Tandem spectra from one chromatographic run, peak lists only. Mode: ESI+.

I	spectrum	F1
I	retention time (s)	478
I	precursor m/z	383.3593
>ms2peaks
m=151.850 h=28
m=187.061 h=37
m=207.997 h=30
m=229.924 h=36
m=298.678 h=40
m=327.239 h=28
m=338.364 h=31
m=340.395 h=29
m=354.237 h=28
m=358.232 h=33
m=363.304 h=31
m=375.380 h=30
m=381.107 h=32
m=381.302 h=100

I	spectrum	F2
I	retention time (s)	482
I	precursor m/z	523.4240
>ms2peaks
m=245.129 h=28
m=248.982 h=37
m=325.198 h=39
m=359.710 h=29
m=451.268 h=29
m=464.214 h=30
m=474.278 h=32
m=483.217 h=36
m=484.239 h=31
m=488.153 h=37
m=507.401 h=32
m=509.375 h=29
m=521.338 h=100
m=521.386 h=41

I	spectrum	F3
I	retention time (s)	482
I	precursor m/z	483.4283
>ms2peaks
m=109.099 h=43
m=160.112 h=66
m=201.113 h=52
m=239.237 h=52
m=277.252 h=43
m=366.166 h=45
m=391.391 h=47
m=405.366 h=48
m=426.227 h=48
m=444.254 h=47
m=467.809 h=44
m=480.747 h=60
m=481.278 h=46
m=481.326 h=100

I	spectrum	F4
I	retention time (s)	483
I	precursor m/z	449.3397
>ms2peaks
m=131.092 h=25
m=162.987 h=28
m=203.067 h=26
m=228.175 h=28
m=230.761 h=22
m=245.148 h=27
m=265.988 h=22
m=269.851 h=29
m=372.786 h=29
m=381.298 h=100
m=382.304 h=46
m=382.356 h=38
m=447.312 h=23
m=447.384 h=23

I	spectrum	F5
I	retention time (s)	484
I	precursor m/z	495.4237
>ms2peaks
m=183.101 h=49
m=226.946 h=44
m=286.990 h=44
m=311.137 h=51
m=311.172 h=57
m=323.116 h=44
m=362.929 h=100
m=412.791 h=54
m=458.934 h=49
m=459.301 h=58
m=474.147 h=56
m=475.305 h=70
m=493.288 h=53
m=493.447 h=49

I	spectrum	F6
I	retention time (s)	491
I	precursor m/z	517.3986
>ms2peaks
m=135.026 h=70
m=189.091 h=84
m=247.015 h=54
m=325.916 h=75
m=381.295 h=73
m=448.934 h=54
m=485.295 h=64
m=497.378 h=76
m=506.333 h=90
m=506.858 h=90
m=514.859 h=71
m=515.276 h=89
m=515.353 h=100
m=515.663 h=62

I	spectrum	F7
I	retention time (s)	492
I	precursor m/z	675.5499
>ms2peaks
m=269.857 h=66
m=270.976 h=66
m=277.073 h=64
m=345.217 h=61
m=470.942 h=66
m=491.963 h=61
m=511.447 h=76
m=635.940 h=90
m=642.369 h=64
m=642.405 h=67
m=647.032 h=67
m=656.424 h=75
m=672.426 h=64
m=673.014 h=100

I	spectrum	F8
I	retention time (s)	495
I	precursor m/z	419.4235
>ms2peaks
m=94.068 h=45
m=127.151 h=63
m=195.124 h=100
m=227.235 h=63
m=284.934 h=45
m=285.953 h=45
m=329.095 h=41
m=332.867 h=56
m=351.202 h=37
m=352.890 h=40
m=372.912 h=45
m=385.036 h=53
m=385.407 h=71
m=416.811 h=37

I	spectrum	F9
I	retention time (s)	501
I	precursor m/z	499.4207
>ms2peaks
m=158.963 h=53
m=195.131 h=68
m=226.951 h=65
m=294.941 h=72
m=311.176 h=71
m=433.202 h=79
m=479.965 h=88
m=480.321 h=100
m=480.530 h=79
m=496.321 h=56
m=496.369 h=74
m=497.237 h=63
m=497.326 h=54
m=497.824 h=68

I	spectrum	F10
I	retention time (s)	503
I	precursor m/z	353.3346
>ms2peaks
m=113.081 h=70
m=147.000 h=51
m=160.130 h=46
m=218.178 h=49
m=226.957 h=45
m=298.861 h=49
m=299.863 h=58
m=313.298 h=68
m=331.300 h=100
m=332.304 h=63
m=348.081 h=49
m=349.322 h=49
m=351.206 h=55
m=351.288 h=94

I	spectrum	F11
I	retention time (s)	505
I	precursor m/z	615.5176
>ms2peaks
m=173.079 h=27
m=197.224 h=32
m=213.107 h=24
m=329.239 h=100
m=330.288 h=30
m=343.261 h=38
m=421.231 h=24
m=453.317 h=27
m=481.346 h=24
m=504.381 h=35
m=523.305 h=35
m=610.009 h=26
m=613.334 h=58
m=613.844 h=33

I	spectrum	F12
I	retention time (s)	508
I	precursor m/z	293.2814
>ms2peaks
m=98.123 h=10
m=142.120 h=4
m=142.186 h=4
m=158.961 h=7
m=160.133 h=100
m=161.138 h=9
m=162.099 h=8
m=191.133 h=12
m=226.954 h=9
m=273.219 h=12
m=291.308 h=3

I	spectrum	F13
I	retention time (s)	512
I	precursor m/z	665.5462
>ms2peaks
m=159.018 h=34
m=243.944 h=27
m=247.249 h=33
m=311.295 h=28
m=360.941 h=30
m=599.426 h=57
m=600.436 h=30
m=601.204 h=27
m=601.443 h=27
m=622.422 h=29
m=642.359 h=29
m=652.871 h=28
m=662.467 h=30
m=663.481 h=100

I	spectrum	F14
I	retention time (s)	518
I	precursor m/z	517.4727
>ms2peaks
m=111.042 h=51
m=127.149 h=43
m=155.185 h=52
m=187.098 h=100
m=197.224 h=50
m=242.923 h=39
m=245.139 h=48
m=255.268 h=47
m=268.959 h=50
m=334.943 h=40
m=394.471 h=38
m=514.656 h=58
m=515.297 h=41
m=515.366 h=72

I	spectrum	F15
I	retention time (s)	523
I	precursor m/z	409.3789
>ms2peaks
m=135.010 h=46
m=135.117 h=42
m=270.978 h=100
m=272.983 h=48
m=275.926 h=44
m=301.783 h=43
m=330.025 h=49
m=341.010 h=53
m=361.654 h=43
m=365.771 h=50
m=367.825 h=46
m=383.906 h=52
m=406.450 h=45
m=407.313 h=43

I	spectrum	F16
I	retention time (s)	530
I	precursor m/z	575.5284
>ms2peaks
m=85.007 h=32
m=117.090 h=31
m=133.094 h=30
m=155.177 h=47
m=187.096 h=87
m=188.100 h=41
m=197.230 h=80
m=306.897 h=30
m=313.309 h=84
m=353.151 h=28
m=413.971 h=34
m=447.393 h=30
m=572.281 h=28
m=573.409 h=100

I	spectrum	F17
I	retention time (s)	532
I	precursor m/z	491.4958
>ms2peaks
m=133.091 h=22
m=150.979 h=25
m=226.952 h=26
m=239.154 h=25
m=286.954 h=23
m=353.278 h=31
m=393.318 h=27
m=404.372 h=23
m=445.810 h=30
m=451.352 h=100
m=452.367 h=43
m=453.370 h=32
m=469.366 h=43
m=488.822 h=28

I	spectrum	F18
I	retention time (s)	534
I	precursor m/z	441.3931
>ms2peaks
m=133.087 h=60
m=151.025 h=42
m=238.908 h=100
m=265.963 h=62
m=270.976 h=90
m=302.986 h=60
m=306.156 h=71
m=417.237 h=79
m=438.264 h=83
m=439.160 h=88
m=439.331 h=52
m=439.377 h=40
m=441.390 h=56

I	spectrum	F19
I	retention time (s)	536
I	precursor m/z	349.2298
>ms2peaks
m=105.955 h=100
m=137.137 h=75
m=167.889 h=87
m=173.079 h=56
m=219.180 h=71
m=236.932 h=56
m=279.094 h=65
m=280.888 h=69
m=301.063 h=80
m=305.231 h=58
m=308.262 h=64
m=347.072 h=56
m=347.116 h=75
m=347.142 h=73

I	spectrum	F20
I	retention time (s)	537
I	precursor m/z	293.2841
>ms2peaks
m=98.101 h=20
m=124.124 h=17
m=140.105 h=16
m=144.127 h=19
m=157.909 h=14
m=158.964 h=32
m=160.134 h=100
m=161.138 h=17
m=226.949 h=35
m=227.959 h=19
m=259.163 h=17
m=273.215 h=29
m=274.216 h=14
m=275.228 h=11

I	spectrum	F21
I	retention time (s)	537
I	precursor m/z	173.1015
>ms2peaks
m=146.095 h=80
m=150.986 h=80
m=155.099 h=100
m=171.059 h=84

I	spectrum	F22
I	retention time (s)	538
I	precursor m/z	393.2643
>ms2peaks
m=184.894 h=41
m=260.006 h=64
m=278.350 h=100
m=279.925 h=52
m=327.934 h=52
m=349.191 h=71
m=391.131 h=52
m=391.182 h=68
m=391.245 h=82
m=391.273 h=61

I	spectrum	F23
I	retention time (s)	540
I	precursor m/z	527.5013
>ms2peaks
m=108.985 h=24
m=110.106 h=32
m=158.966 h=28
m=184.891 h=25
m=212.968 h=20
m=259.083 h=41
m=318.896 h=21
m=412.887 h=21
m=421.127 h=20
m=455.772 h=23
m=463.870 h=20
m=524.401 h=38
m=525.290 h=100
m=525.376 h=22

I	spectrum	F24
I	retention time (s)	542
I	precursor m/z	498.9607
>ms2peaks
m=158.966 h=21
m=162.052 h=26
m=226.951 h=100
m=226.979 h=38
m=227.953 h=25
m=230.973 h=14
m=283.201 h=26
m=284.784 h=14
m=362.923 h=65
m=362.964 h=35
m=435.312 h=21
m=463.266 h=26
m=486.580 h=28
m=497.228 h=18

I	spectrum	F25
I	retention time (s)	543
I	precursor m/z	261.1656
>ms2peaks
m=135.006 h=53
m=216.151 h=30
m=234.153 h=41
m=244.147 h=45
m=259.081 h=100
m=259.115 h=11

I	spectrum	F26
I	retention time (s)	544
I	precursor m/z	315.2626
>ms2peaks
m=192.840 h=64
m=201.789 h=62
m=209.038 h=48
m=225.156 h=80
m=249.913 h=39
m=255.162 h=68
m=277.209 h=57
m=290.327 h=65
m=298.930 h=45
m=301.115 h=7
m=313.222 h=100
m=313.691 h=17

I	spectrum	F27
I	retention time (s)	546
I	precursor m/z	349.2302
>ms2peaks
m=137.069 h=90
m=145.963 h=95
m=184.943 h=8
m=218.174 h=73
m=240.242 h=66
m=280.019 h=24
m=282.244 h=71
m=286.095 h=100
m=320.330 h=68
m=344.682 h=64
m=347.207 h=66
m=347.283 h=53

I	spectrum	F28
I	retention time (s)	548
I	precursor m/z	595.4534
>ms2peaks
m=150.012 h=79
m=226.952 h=74
m=324.965 h=68
m=370.940 h=79
m=375.195 h=69
m=388.848 h=68
m=393.208 h=74
m=403.201 h=77
m=457.137 h=68
m=469.699 h=100
m=511.347 h=74
m=511.932 h=87
m=555.805 h=92
m=592.370 h=68

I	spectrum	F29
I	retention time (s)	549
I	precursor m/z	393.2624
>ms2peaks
m=158.964 h=62
m=161.801 h=58
m=167.039 h=58
m=227.980 h=66
m=254.796 h=56
m=265.966 h=54
m=268.959 h=75
m=282.973 h=56
m=326.200 h=49
m=328.222 h=65
m=362.186 h=51
m=363.991 h=66
m=391.210 h=66
m=391.255 h=100

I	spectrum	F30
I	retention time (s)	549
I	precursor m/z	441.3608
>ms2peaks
m=186.005 h=20
m=226.957 h=77
m=239.185 h=27
m=372.160 h=77
m=381.293 h=87
m=381.336 h=70
m=400.740 h=84
m=423.519 h=9
m=424.462 h=48
m=439.243 h=100
m=439.376 h=46

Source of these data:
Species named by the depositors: Homo sapiens
Mass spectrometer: maXis
Project: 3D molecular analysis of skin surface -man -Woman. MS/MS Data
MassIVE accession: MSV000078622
